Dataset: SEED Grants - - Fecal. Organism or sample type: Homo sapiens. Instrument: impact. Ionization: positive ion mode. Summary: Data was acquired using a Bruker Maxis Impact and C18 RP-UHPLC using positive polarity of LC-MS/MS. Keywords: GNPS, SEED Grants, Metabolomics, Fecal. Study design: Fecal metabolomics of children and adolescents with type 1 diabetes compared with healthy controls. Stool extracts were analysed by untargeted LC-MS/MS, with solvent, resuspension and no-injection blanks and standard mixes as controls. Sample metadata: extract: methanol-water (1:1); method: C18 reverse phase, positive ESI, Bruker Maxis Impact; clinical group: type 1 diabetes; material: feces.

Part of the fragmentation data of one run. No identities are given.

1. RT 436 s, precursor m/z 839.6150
data = {89.065: 1, 133.094: 1, 177.122: 1, 466.355: 1, 835.665: 1, 836.662: 1, 837.600: 3, 839.616: 100}

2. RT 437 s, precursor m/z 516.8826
data = {85.106: 11, 89.065: 49, 133.093: 100, 144.086: 49, 166.100: 13, 177.122: 55, 221.149: 14, 277.113: 12, 289.179: 12, 331.191: 9, 333.208: 24, 334.209: 9, 377.239: 16, 419.250: 11, 514.340: 38, 514.843: 16, 515.343: 26}

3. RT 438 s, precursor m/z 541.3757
data = {85.107: 1, 89.065: 4, 131.078: 1, 133.094: 6, 144.086: 2, 166.100: 1, 177.122: 4, 221.150: 1, 289.177: 1, 296.210: 1, 333.205: 2, 375.220: 1, 377.236: 2, 419.250: 1, 479.270: 1, 487.388: 1, 538.281: 9, 538.367: 10, 538.418: 2, 538.868: 7, 539.287: 3, 539.366: 3, 539.426: 2, 539.522: 1, 541.376: 100}

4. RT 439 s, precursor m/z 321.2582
data = {71.091: 4, 81.075: 4, 93.076: 4, 100.998: 4, 121.108: 4, 133.110: 5, 141.031: 4, 141.135: 4, 161.073: 5, 163.039: 9, 171.044: 4, 181.049: 4, 189.055: 5, 189.090: 7, 205.083: 5, 207.066: 18, 225.081: 4, 226.080: 4, 227.119: 6, 233.084: 13, 234.087: 6, 251.094: 20, 277.112: 9, 278.118: 7, 296.710: 5, 318.727: 40, 319.230: 12, 321.258: 100}

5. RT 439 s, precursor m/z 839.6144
data = {89.064: 1, 133.094: 1, 177.122: 1, 835.661: 1, 836.663: 1, 837.598: 2, 839.615: 100}

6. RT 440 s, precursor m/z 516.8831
data = {89.064: 77, 121.109: 16, 133.093: 100, 144.086: 33, 147.124: 15, 149.106: 19, 166.101: 26, 177.123: 65, 187.158: 15, 221.153: 16, 274.196: 15, 289.179: 18, 333.206: 33, 342.329: 35, 355.234: 15, 373.246: 16, 377.236: 20, 419.250: 16, 514.340: 38, 514.381: 22, 514.840: 18}

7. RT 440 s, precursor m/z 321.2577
data = {121.106: 5, 133.023: 5, 139.059: 5, 141.136: 6, 161.076: 5, 163.037: 15, 181.048: 11, 185.058: 6, 187.077: 7, 189.057: 7, 205.051: 5, 205.101: 7, 207.064: 17, 208.073: 5, 218.126: 5, 225.077: 5, 231.103: 6, 233.085: 10, 234.090: 10, 235.133: 6, 251.093: 17, 252.099: 7, 277.109: 9, 296.712: 12, 318.726: 56, 319.226: 18, 319.330: 5, 321.257: 100}

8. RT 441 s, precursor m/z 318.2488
data = {81.075: 29, 95.091: 27, 105.039: 32, 109.108: 15, 123.122: 21, 133.109: 18, 141.135: 44, 145.025: 15, 149.068: 51, 150.071: 44, 159.043: 15, 161.073: 43, 163.037: 42, 181.049: 30, 183.091: 19, 187.076: 16, 189.056: 20, 205.101: 36, 207.065: 76, 215.108: 15, 219.136: 19, 227.118: 25, 233.081: 76, 235.134: 14, 243.139: 14, 251.094: 100, 277.110: 80, 296.209: 25}

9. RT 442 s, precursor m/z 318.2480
data = {81.074: 33, 95.091: 39, 97.106: 24, 105.038: 25, 106.043: 24, 107.091: 37, 109.107: 54, 123.124: 44, 141.134: 94, 147.126: 24, 149.067: 94, 150.072: 95, 163.037: 28, 181.048: 32, 183.088: 33, 187.077: 25, 189.053: 39, 207.064: 82, 207.101: 24, 213.092: 28, 217.122: 28, 219.137: 34, 227.116: 27, 233.082: 44, 237.147: 25, 251.092: 100, 277.110: 60, 296.208: 33}

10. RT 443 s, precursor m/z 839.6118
data = {89.064: 1, 133.093: 1, 836.658: 1, 839.612: 100}

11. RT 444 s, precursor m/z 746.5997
data = {85.106: 9, 87.049: 4, 89.064: 44, 99.122: 5, 113.138: 7, 117.097: 10, 127.154: 9, 131.076: 6, 133.093: 100, 134.096: 8, 141.171: 4, 175.106: 6, 177.122: 59, 178.125: 7, 183.220: 21, 221.150: 16, 227.250: 8, 265.179: 8, 271.278: 9, 315.307: 10, 445.256: 14, 446.258: 5, 547.360: 8, 729.573: 21, 730.575: 10, 743.492: 13, 744.496: 5, 746.601: 54}

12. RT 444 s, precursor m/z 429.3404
data = {89.064: 2, 109.108: 1, 119.094: 1, 133.094: 3, 135.123: 2, 149.108: 1, 165.100: 3, 181.050: 2, 189.053: 1, 207.067: 3, 218.109: 2, 227.119: 1, 233.082: 3, 251.094: 5, 274.192: 1, 277.109: 5, 296.210: 2, 297.229: 2, 315.236: 2, 321.137: 1, 337.186: 2, 355.232: 2, 365.170: 2, 406.282: 5, 406.788: 1, 409.201: 1, 427.325: 5, 429.342: 100}

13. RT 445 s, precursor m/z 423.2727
data = {134.991: 11, 153.003: 40, 154.008: 1, 162.988: 32, 163.992: 2, 180.999: 100, 182.003: 5, 183.004: 1, 199.011: 16, 200.014: 1, 237.065: 5, 255.076: 1, 311.141: 1, 355.235: 1}

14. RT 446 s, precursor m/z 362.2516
data = {100.998: 5, 105.039: 14, 139.059: 4, 145.030: 4, 161.072: 6, 163.038: 8, 163.085: 9, 181.048: 7, 183.089: 3, 189.053: 6, 205.105: 4, 207.065: 12, 225.074: 5, 227.119: 5, 233.083: 16, 251.093: 27, 271.146: 8, 277.108: 13, 294.331: 16, 295.119: 3, 296.214: 3, 301.219: 3, 303.130: 7, 318.219: 4, 321.137: 7, 340.237: 9, 340.740: 5, 362.252: 100}

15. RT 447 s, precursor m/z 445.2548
data = {179.077: 3, 259.048: 3, 315.113: 4, 333.124: 2, 389.190: 5, 443.357: 100, 445.255: 11}

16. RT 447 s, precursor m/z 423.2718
data = {134.991: 10, 153.003: 44, 154.006: 2, 162.988: 34, 163.991: 2, 171.015: 1, 180.999: 100, 182.003: 5, 183.004: 1, 199.011: 16, 237.065: 4, 255.076: 1, 311.143: 1}

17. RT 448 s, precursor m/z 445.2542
data = {177.038: 1, 179.077: 4, 259.047: 4, 315.113: 5, 333.124: 3, 343.181: 1, 389.189: 7, 390.193: 1, 443.356: 100, 445.254: 14}

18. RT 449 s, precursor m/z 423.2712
data = {106.994: 1, 134.991: 11, 153.003: 44, 154.006: 2, 162.987: 33, 163.991: 2, 171.014: 1, 180.999: 100, 182.002: 5, 183.003: 1, 199.010: 16, 237.064: 4, 255.076: 2, 311.141: 1}

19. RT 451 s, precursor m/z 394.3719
data = {71.089: 11, 85.105: 24, 89.065: 100, 93.075: 7, 95.089: 5, 105.075: 7, 107.074: 7, 121.109: 7, 133.092: 65, 134.113: 7, 151.105: 20, 161.071: 5, 177.121: 21, 195.134: 69, 197.143: 7, 231.099: 5, 282.330: 7, 297.224: 6, 355.233: 14, 377.345: 9, 391.392: 5, 391.770: 8}

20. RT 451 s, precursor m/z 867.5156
data = {179.077: 2, 270.329: 14, 271.331: 2, 315.112: 2, 371.172: 2, 389.188: 5, 390.189: 1, 445.253: 100, 446.257: 21, 447.261: 3, 795.582: 2, 796.585: 2, 863.590: 1, 864.598: 2, 865.572: 3}

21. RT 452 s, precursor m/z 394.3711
data = {71.088: 16, 83.088: 6, 85.105: 34, 89.064: 100, 97.106: 6, 107.077: 11, 113.138: 11, 117.076: 6, 119.091: 7, 133.092: 77, 134.094: 8, 145.108: 11, 151.104: 25, 151.155: 6, 159.124: 8, 161.143: 7, 177.123: 17, 183.221: 8, 195.133: 86, 277.106: 6, 329.216: 7, 377.344: 8, 391.770: 6, 392.268: 7}

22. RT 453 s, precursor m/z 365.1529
data = {95.088: 9, 98.979: 13, 105.038: 5, 105.076: 6, 116.988: 7, 123.091: 5, 135.122: 6, 139.054: 5, 159.004: 8, 159.126: 5, 161.074: 7, 177.016: 12, 189.051: 8, 207.062: 13, 230.162: 14, 233.080: 13, 243.113: 5, 251.090: 23, 271.149: 5, 277.107: 24, 294.330: 9, 321.137: 7, 337.228: 8, 340.736: 6, 362.251: 21, 362.752: 28, 363.253: 13, 365.151: 100}

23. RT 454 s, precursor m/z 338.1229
data = {145.025: 11, 145.109: 11, 161.066: 12, 163.036: 28, 189.054: 21, 205.100: 23, 207.063: 58, 215.037: 13, 216.005: 14, 227.116: 12, 233.082: 35, 249.127: 12, 251.091: 51, 277.108: 44, 308.346: 12, 318.220: 27, 321.144: 17, 338.124: 100}

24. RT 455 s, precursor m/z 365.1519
data = {79.057: 4, 81.078: 4, 91.055: 4, 95.091: 6, 98.978: 15, 107.092: 4, 116.991: 10, 135.002: 4, 147.123: 4, 149.019: 5, 159.004: 19, 159.124: 9, 177.014: 8, 181.046: 6, 207.062: 4, 230.165: 4, 243.107: 5, 251.094: 5, 277.105: 4, 294.326: 4, 321.132: 4, 325.217: 8, 337.217: 8, 338.231: 5, 362.747: 6, 363.248: 4, 363.357: 5, 365.152: 100}

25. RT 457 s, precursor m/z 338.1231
data = {81.069: 12, 179.981: 23, 189.058: 11, 197.998: 13, 207.065: 14, 216.004: 24, 233.076: 11, 251.089: 17, 277.108: 16, 318.222: 13, 335.357: 44, 336.361: 42, 338.123: 100}

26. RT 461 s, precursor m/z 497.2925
data = {83.089: 2, 89.063: 7, 97.104: 2, 98.988: 25, 107.086: 2, 133.092: 6, 147.124: 3, 155.017: 79, 156.021: 3, 173.030: 6, 177.119: 3, 229.058: 7, 283.188: 4, 293.148: 3, 295.165: 2, 303.197: 3, 337.218: 3, 395.221: 6, 417.268: 7, 441.226: 15, 442.226: 3, 443.345: 3, 479.415: 2, 494.418: 21, 495.362: 5, 495.421: 12, 495.485: 3, 497.292: 100}

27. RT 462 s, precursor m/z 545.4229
data = {89.063: 1, 133.092: 1, 144.082: 1, 147.123: 1, 177.120: 1, 251.209: 1, 337.119: 1, 487.380: 1, 507.324: 1, 519.318: 1, 543.404: 2, 545.423: 100}

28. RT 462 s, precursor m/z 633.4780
data = {89.064: 1, 133.092: 1, 144.084: 1, 166.098: 1, 261.121: 2, 262.122: 1, 386.393: 1, 400.410: 1, 409.140: 1, 410.145: 1, 411.148: 1, 508.221: 1, 613.463: 1, 630.264: 9, 630.403: 1, 630.471: 1, 631.266: 4, 631.464: 4, 633.478: 100}

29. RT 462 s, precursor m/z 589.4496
data = {89.063: 1, 133.092: 2, 144.083: 1, 166.097: 1, 177.120: 1, 277.229: 1, 586.437: 2, 587.320: 1, 587.358: 1, 587.441: 3, 589.451: 100}

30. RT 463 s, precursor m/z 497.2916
data = {89.063: 4, 98.988: 15, 111.121: 3, 133.092: 6, 149.140: 2, 155.017: 44, 173.029: 5, 177.120: 3, 229.057: 3, 283.187: 3, 293.150: 2, 303.193: 2, 367.151: 2, 367.225: 2, 385.160: 2, 395.220: 5, 396.219: 2, 423.216: 2, 441.227: 12, 442.228: 4, 443.352: 2, 494.367: 2, 494.418: 9, 495.282: 2, 495.340: 3, 495.372: 5, 495.420: 9, 497.291: 100}

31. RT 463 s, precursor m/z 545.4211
data = {89.063: 1, 133.092: 1, 144.082: 1, 337.117: 1, 507.316: 1, 519.319: 1, 543.397: 2, 545.421: 100}

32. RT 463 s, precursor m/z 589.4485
data = {89.063: 1, 133.090: 2, 166.097: 1, 177.120: 1, 301.169: 1, 586.434: 2, 587.316: 1, 587.390: 2, 587.449: 4, 589.450: 100}

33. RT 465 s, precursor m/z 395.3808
data = {81.073: 32, 93.073: 16, 95.089: 39, 105.074: 27, 107.090: 25, 109.105: 35, 117.075: 17, 119.091: 23, 121.106: 22, 123.122: 21, 131.090: 42, 133.106: 64, 135.122: 15, 137.138: 14, 143.091: 17, 145.107: 90, 147.122: 70, 157.107: 29, 159.123: 100, 161.138: 27, 173.139: 33, 185.139: 17, 195.131: 14, 199.155: 31, 213.171: 18, 241.204: 12, 303.195: 13, 395.382: 81}

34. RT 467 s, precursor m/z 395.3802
data = {81.073: 22, 91.057: 10, 95.088: 21, 105.073: 23, 107.089: 31, 109.105: 19, 117.073: 15, 119.090: 19, 121.105: 18, 123.119: 10, 131.090: 26, 133.106: 51, 135.123: 11, 145.106: 85, 146.109: 10, 147.122: 55, 149.137: 12, 157.107: 23, 159.123: 100, 160.124: 12, 161.138: 34, 171.122: 12, 173.138: 23, 185.140: 12, 187.156: 12, 199.154: 22, 213.172: 17, 395.382: 91}

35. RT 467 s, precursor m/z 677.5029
data = {177.013: 1, 337.117: 9, 338.120: 2, 365.150: 17, 366.152: 4, 631.407: 2, 632.410: 1, 674.436: 1, 674.488: 1, 675.474: 2, 677.503: 100}

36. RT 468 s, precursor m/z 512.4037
data = {81.073: 2, 83.088: 2, 95.088: 4, 107.090: 2, 109.105: 3, 123.122: 3, 133.106: 4, 135.121: 6, 137.137: 2, 142.031: 100, 143.035: 4, 147.122: 10, 149.139: 5, 161.138: 9, 163.153: 3, 165.168: 2, 175.155: 4, 189.170: 2, 191.186: 2, 215.189: 2, 243.218: 3, 257.235: 2, 259.252: 3, 369.364: 21, 370.366: 5, 494.415: 4, 509.344: 2, 510.410: 4}

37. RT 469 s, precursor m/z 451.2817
data = {85.032: 7, 89.062: 3, 97.106: 2, 109.104: 3, 121.103: 2, 135.122: 2, 149.099: 2, 205.165: 3, 229.170: 2, 233.161: 4, 239.159: 2, 395.221: 7, 395.333: 2, 396.220: 4, 435.340: 3, 448.320: 2, 449.270: 4, 449.341: 2, 451.282: 100}

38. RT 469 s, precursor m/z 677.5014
data = {133.095: 1, 337.115: 14, 338.121: 2, 365.148: 28, 366.152: 6, 386.391: 1, 631.411: 1, 632.414: 1, 674.428: 1, 674.471: 2, 674.530: 1, 675.471: 2, 675.559: 1, 677.503: 100}

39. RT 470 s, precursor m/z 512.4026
data = {81.073: 2, 95.089: 4, 107.090: 2, 109.104: 4, 111.121: 2, 121.106: 3, 123.121: 3, 133.107: 3, 135.122: 6, 137.137: 2, 142.031: 100, 143.033: 3, 147.122: 8, 149.138: 6, 161.138: 6, 163.154: 3, 164.076: 3, 175.153: 5, 189.172: 2, 203.186: 2, 259.252: 2, 369.363: 13, 370.368: 3, 371.381: 2, 494.418: 3, 509.341: 2, 510.348: 2, 510.410: 2}

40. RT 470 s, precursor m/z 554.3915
data = {104.111: 1, 109.105: 1, 131.074: 1, 133.090: 1, 147.118: 1, 151.118: 1, 155.016: 1, 161.138: 1, 175.139: 1, 177.169: 1, 184.079: 5, 307.150: 1, 313.221: 1, 389.266: 1, 447.308: 1, 455.360: 1, 493.314: 1, 505.361: 1, 537.356: 1, 551.380: 3, 551.477: 1, 551.883: 2, 552.319: 1, 552.380: 2, 552.416: 3, 552.469: 3, 552.890: 1, 554.390: 100}

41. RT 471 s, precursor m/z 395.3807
data = {81.072: 25, 91.057: 16, 93.072: 14, 95.089: 32, 105.073: 30, 107.089: 18, 109.105: 24, 117.074: 15, 119.091: 15, 121.104: 14, 123.120: 14, 131.090: 35, 133.106: 58, 135.120: 11, 143.090: 16, 145.106: 100, 146.112: 14, 147.122: 62, 157.107: 28, 159.123: 85, 160.127: 11, 161.137: 21, 173.138: 30, 185.139: 11, 199.156: 24, 213.170: 19, 255.218: 12, 395.381: 62}

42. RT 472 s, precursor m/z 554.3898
data = {107.086: 1, 117.094: 2, 124.941: 1, 133.092: 1, 157.112: 1, 175.139: 1, 177.122: 1, 184.080: 1, 185.995: 1, 447.307: 1, 551.292: 1, 551.381: 3, 551.882: 2, 552.351: 1, 552.397: 1, 552.466: 1, 554.390: 100}

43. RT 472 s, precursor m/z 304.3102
data = {80.052: 18, 95.089: 5, 304.311: 100}

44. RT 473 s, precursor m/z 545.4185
data = {114.059: 1, 117.095: 1, 120.970: 1, 144.071: 2, 162.081: 1, 164.012: 1, 337.116: 3, 369.361: 1, 386.390: 16, 387.393: 5, 389.264: 1, 422.391: 1, 447.305: 1, 453.385: 2, 457.430: 9, 458.434: 3, 470.415: 2, 471.420: 1, 488.425: 5, 489.433: 1, 500.429: 3, 501.427: 1, 512.435: 1, 530.437: 5, 531.446: 2, 543.383: 1, 543.469: 1, 545.419: 100}

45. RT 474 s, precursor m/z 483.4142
data = {152.076: 2, 194.123: 6, 206.124: 8, 220.141: 1, 331.224: 4, 369.244: 2, 387.251: 2, 395.376: 2, 424.402: 2, 480.391: 2, 481.382: 9, 483.417: 100}

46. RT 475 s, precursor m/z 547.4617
data = {114.060: 2, 120.970: 2, 144.071: 3, 162.082: 2, 164.014: 2, 337.114: 2, 338.117: 1, 386.391: 25, 387.393: 7, 422.389: 1, 439.416: 2, 453.389: 2, 454.386: 1, 457.429: 11, 458.430: 4, 470.415: 3, 471.415: 2, 488.425: 6, 489.430: 3, 500.423: 3, 501.430: 2, 513.417: 1, 530.437: 6, 531.439: 4, 532.448: 1, 544.380: 1, 545.418: 100, 547.463: 16}

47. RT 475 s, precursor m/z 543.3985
data = {89.061: 12, 114.058: 9, 117.095: 13, 133.091: 22, 144.068: 13, 150.133: 10, 164.013: 10, 175.135: 9, 331.223: 9, 369.362: 16, 371.248: 10, 386.390: 100, 387.392: 17, 389.263: 16, 447.311: 15, 457.426: 63, 470.409: 14, 488.425: 20, 489.428: 9, 500.426: 17, 505.355: 19, 513.405: 11, 530.443: 21, 540.389: 19, 540.456: 10, 541.399: 35, 541.458: 13, 543.400: 11}

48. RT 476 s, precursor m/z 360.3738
data = {91.058: 42, 95.088: 4, 105.037: 18, 161.140: 5, 163.081: 23, 268.309: 63, 269.318: 7, 317.211: 6, 360.374: 100}

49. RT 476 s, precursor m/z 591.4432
data = {81.072: 1, 157.105: 1, 186.083: 1, 386.391: 9, 387.392: 3, 393.363: 1, 411.375: 100, 412.378: 34, 413.382: 5, 429.384: 4, 430.390: 1, 488.424: 1, 499.439: 3, 500.438: 2, 554.392: 2, 589.447: 28}

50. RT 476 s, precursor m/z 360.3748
data = {91.057: 52, 92.056: 7, 105.037: 22, 163.081: 28, 268.311: 63, 269.307: 9, 360.374: 100}

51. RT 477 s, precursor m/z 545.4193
data = {114.057: 2, 117.094: 1, 120.969: 2, 144.070: 2, 164.016: 2, 175.139: 1, 331.216: 1, 337.117: 3, 386.391: 19, 387.392: 4, 389.267: 1, 422.389: 1, 447.302: 1, 453.390: 2, 457.431: 9, 458.430: 2, 470.414: 1, 488.427: 4, 489.426: 2, 493.345: 1, 500.425: 2, 505.343: 1, 530.436: 5, 531.437: 1, 542.416: 1, 542.470: 1, 543.373: 2, 545.418: 100}
